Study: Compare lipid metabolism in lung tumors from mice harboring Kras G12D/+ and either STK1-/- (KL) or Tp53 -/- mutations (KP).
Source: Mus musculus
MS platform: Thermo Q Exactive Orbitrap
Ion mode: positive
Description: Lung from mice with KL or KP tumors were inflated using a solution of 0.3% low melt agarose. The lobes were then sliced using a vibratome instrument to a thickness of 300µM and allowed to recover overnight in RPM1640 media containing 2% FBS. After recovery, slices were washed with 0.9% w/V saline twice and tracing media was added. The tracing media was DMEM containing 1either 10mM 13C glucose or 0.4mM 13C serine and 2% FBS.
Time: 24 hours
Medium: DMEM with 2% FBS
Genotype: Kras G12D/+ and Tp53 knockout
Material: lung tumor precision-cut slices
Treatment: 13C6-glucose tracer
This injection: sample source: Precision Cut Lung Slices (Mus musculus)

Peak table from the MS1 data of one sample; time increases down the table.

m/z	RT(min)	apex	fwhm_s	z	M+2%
575.503	17.06	4.0e6	21	-	-
722.665	17.06	1.3e6	5	-	-
934.834	17.06	8.0e5	12	-	-
760.644	17.06	7.6e5	8	-	-
890.837	17.07	4.3e6	21	-	-
858.763	17.07	7.6e5	10	-	-
1731.538	17.08	1.7e6	12	1	87
1734.548	17.09	2.9e6	14	1	68
899.729	17.09	1.8e6	26	-	-
956.766	17.10	3.4e6	27	-	-
577.519	17.10	3.2e6	24	-	-
604.528	17.10	2.1e6	15	-	-
839.746	17.10	1.1e6	26	-	-
1736.492	17.10	1.0e6	18	-	-
581.532	17.10	9.0e5	12	-	-
847.807	17.10	8.7e5	20	1	99
888.798	17.10	7.8e5	3	-	-
896.718	17.10	2.8e6	25	-	-
918.814	17.10	1.0e6	16	-	-
1738.500	17.10	8.5e5	18	-	-
885.822	17.11	7.5e6	24	-	-
1739.503	17.11	1.7e6	15	1	67
857.760	17.11	1.2e6	9	-	-
740.658	17.11	9.8e5	11	-	-
837.800	17.11	6.6e5	17	-	-
580.529	17.12	2.1e6	16	-	-
919.818	17.12	1.9e6	25	1	41
915.816	17.12	8.7e5	5	-	-
851.821	17.12	7.1e5	12	-	-
578.512	17.13	2.0e6	23	-	-
957.767	17.13	1.9e6	23	-	-
890.797	17.13	1.7e6	23	1	-
562.527	17.13	7.7e5	26	-	-
884.757	17.14	3.3e6	25	-	-
739.654	17.14	1.7e6	11	-	-
1743.516	17.14	8.0e5	15	-	-
741.661	17.14	6.6e5	8	1	63
906.781	17.15	5.3e6	29	-	-
578.523	17.15	1.0e6	25	-	-
895.714	17.16	4.6e6	27	-	-
836.797	17.16	2.6e6	21	-	-
916.807	17.16	2.0e6	29	-	-
815.700	17.16	1.5e6	2	-	-
813.685	17.16	1.4e6	3	-	-
897.720	17.16	1.3e6	21	-	-
650.644	17.16	8.6e5	3	-	-
536.512	17.16	7.6e5	4	-	-
844.737	17.16	6.6e5	22	-	-
632.634	17.17	8.3e5	10	-	-
845.799	17.20	8.6e5	17	-	-
889.795	17.21	3.4e6	23	-	-
886.784	17.21	3.4e6	25	1	-
838.776	17.21	3.1e6	23	-	-
561.524	17.21	2.3e6	24	-	-
1430.011	17.21	9.8e5	12	1	43
1451.993	17.22	6.8e5	10	1	51
736.645	17.23	1.4e6	11	-	-
907.784	17.23	1.1e6	11	-	-
1447.037	17.23	1.1e6	12	1	-
840.750	17.23	7.2e5	15	-	-
647.503	17.24	1.3e6	32	1	-
817.764	17.24	1.0e6	15	-	-
535.508	17.24	9.7e5	35	-	-
1008.895	17.25	2.9e6	37	1	-
909.731	17.25	2.0e6	16	1	-
981.840	17.25	6.6e5	8	-	-
979.773	17.26	9.4e5	35	-	-
598.577	17.26	7.9e5	9	-	-
912.794	17.27	2.1e6	18	-	-
888.792	17.28	1.0e6	17	-	-
883.785	17.29	3.0e6	14	-	-
855.763	17.29	2.4e6	15	-	-
1010.902	17.29	8.5e5	36	1	-
886.733	17.29	7.7e5	16	-	-
746.665	17.29	6.7e5	9	-	-
910.786	17.30	7.1e6	19	-	-
937.845	17.30	1.6e6	19	-	-
916.708	17.30	1.4e6	9	-	-
723.605	17.30	1.1e6	16	-	-
982.781	17.30	8.6e5	16	-	-
1027.843	17.30	1.2e6	30	-	-
1004.858	17.30	9.3e5	4	-	-
958.791	17.30	7.9e5	27	-	-
854.759	17.31	3.8e6	17	-	-
979.831	17.31	3.0e6	15	1	-
807.763	17.31	3.0e6	19	-	-
1024.833	17.31	2.0e6	31	1	-
918.751	17.31	8.7e5	12	-	-
809.769	17.31	7.9e5	14	-	-
518.368	17.31	7.4e5	44	-	-
911.789	17.32	4.9e6	16	-	-
856.767	17.32	8.3e5	8	-	-
937.806	17.34	1.1e6	19	-	-
917.711	17.34	8.9e5	10	-	-
934.771	17.35	1.3e6	17	1	-
806.759	17.36	5.5e6	18	-	-
978.829	17.36	5.2e6	17	-	-
938.846	17.37	9.9e5	19	-	-
936.841	17.37	9.9e5	37	-	-
981.865	17.37	9.7e5	20	-	-
980.776	17.37	7.9e5	32	-	-
1028.867	17.39	7.9e5	20	-	-
957.821	17.39	7.4e5	15	-	-
945.729	17.40	1.4e6	26	1	34
1003.774	17.41	7.2e5	17	1	-
929.757	17.42	5.2e6	32	1	-
1001.827	17.42	4.7e6	20	1	16
976.823	17.42	4.3e6	31	-	-
1004.857	17.42	1.1e6	26	-	-
808.766	17.42	1.1e6	16	-	-
1058.911	17.42	9.3e5	23	1	40
957.788	17.42	8.8e5	23	-	-
660.614	17.42	7.2e5	55	-	-
932.766	17.43	5.2e6	27	1	-
722.665	17.43	1.6e6	9	1	15
986.901	17.43	1.5e6	32	-	-
939.851	17.43	1.4e6	38	-	-
933.831	17.43	1.2e6	23	-	-
840.691	17.44	6.7e5	9	-	-
931.763	17.44	1.3e6	23	-	-
1000.827	17.45	3.2e6	26	-	-
839.686	17.46	6.6e5	10	-	-
932.855	17.47	9.1e5	26	-	-
890.817	17.49	4.1e6	24	1	-
1003.854	17.49	2.4e6	47	-	-
955.763	17.49	1.8e6	20	-	-
896.807	17.49	8.2e5	17	-	-
868.783	17.51	1.4e6	19	-	-
766.674	17.51	7.8e5	15	1	-
984.895	17.52	5.3e6	38	-	-
934.821	17.52	4.5e6	20	-	-
931.849	17.52	2.7e6	31	-	-
969.730	17.52	2.0e6	22	1	25
1425.392	17.52	1.3e6	11	1	99
896.771	17.52	1.1e6	31	-	-
1473.053	17.52	8.6e5	17	1	-
972.741	17.52	8.1e5	18	-	-
940.870	17.52	6.8e5	20	-	-
889.761	17.53	2.7e6	23	-	-
1647.448	17.53	9.4e5	16	1	-
978.848	17.54	4.7e6	29	1	-
933.789	17.54	1.0e6	23	-	-
1456.026	17.54	7.0e5	17	1	-
953.756	17.55	7.2e6	21	1	-
867.780	17.55	2.0e6	20	-	-
765.670	17.55	1.5e6	13	-	-
1424.392	17.55	1.0e6	12	-	-
912.837	17.55	7.6e5	20	-	-
985.898	17.56	3.9e6	35	-	-
935.824	17.56	3.1e6	19	-	-
1649.447	17.56	9.5e5	15	1	-
762.660	17.56	7.6e5	13	1	-
724.527	17.56	6.7e5	17	-	-
980.859	17.57	1.4e6	55	-	-
990.823	17.57	8.4e5	23	-	-
850.784	17.57	7.3e5	26	-	-
1002.850	17.58	3.0e6	52	-	-
930.842	17.58	6.4e6	23	-	-
908.773	17.58	1.5e6	22	-	-
1428.389	17.58	7.6e5	13	-	-
913.838	17.58	6.8e5	16	-	-
866.799	17.59	2.6e6	15	1	9
936.829	17.59	1.0e6	16	-	-
892.824	17.59	8.8e5	21	-	-
940.833	17.60	7.2e5	20	-	-
856.776	17.61	4.6e6	14	-	-
862.786	17.61	4.3e6	18	1	-
907.774	17.61	2.0e6	24	-	-
955.834	17.61	1.2e6	28	-	-
862.821	17.61	7.3e5	20	1	-
563.540	17.62	1.0e6	19	1	-
865.796	17.63	4.4e6	16	-	-
890.765	17.63	1.8e6	22	-	-
959.824	17.63	9.0e5	19	-	-
696.665	17.64	1.7e6	15	1	21
944.739	17.64	8.3e5	9	-	-
1004.860	17.64	7.4e5	7	-	-
933.801	17.64	1.4e6	10	-	-
904.746	17.64	8.0e5	21	-	-
857.779	17.65	2.9e6	15	-	-
958.822	17.65	1.4e6	18	-	-
884.761	17.66	8.4e5	13	-	-
623.503	17.66	6.8e5	13	-	-
934.792	17.67	7.4e5	24	-	-
905.757	17.68	2.3e6	13	-	-
885.731	17.68	1.3e6	13	-	-
906.822	17.68	1.2e6	15	-	-
706.707	17.68	9.6e5	8	1	16
668.634	17.69	6.3e6	12	1	13
936.749	17.69	9.4e5	13	1	34
675.678	17.69	8.7e5	13	-	-
909.772	17.69	8.0e5	13	-	-
1203.336	17.69	7.6e5	9	1	-
673.589	17.71	2.9e6	12	1	-
935.746	17.71	1.4e6	13	-	-
906.756	17.72	1.4e6	23	-	-
886.734	17.72	8.0e5	9	-	-
737.580	17.86	8.1e5	14	1	9
734.570	17.89	3.6e6	14	-	-
732.555	17.89	1.9e6	9	1	-
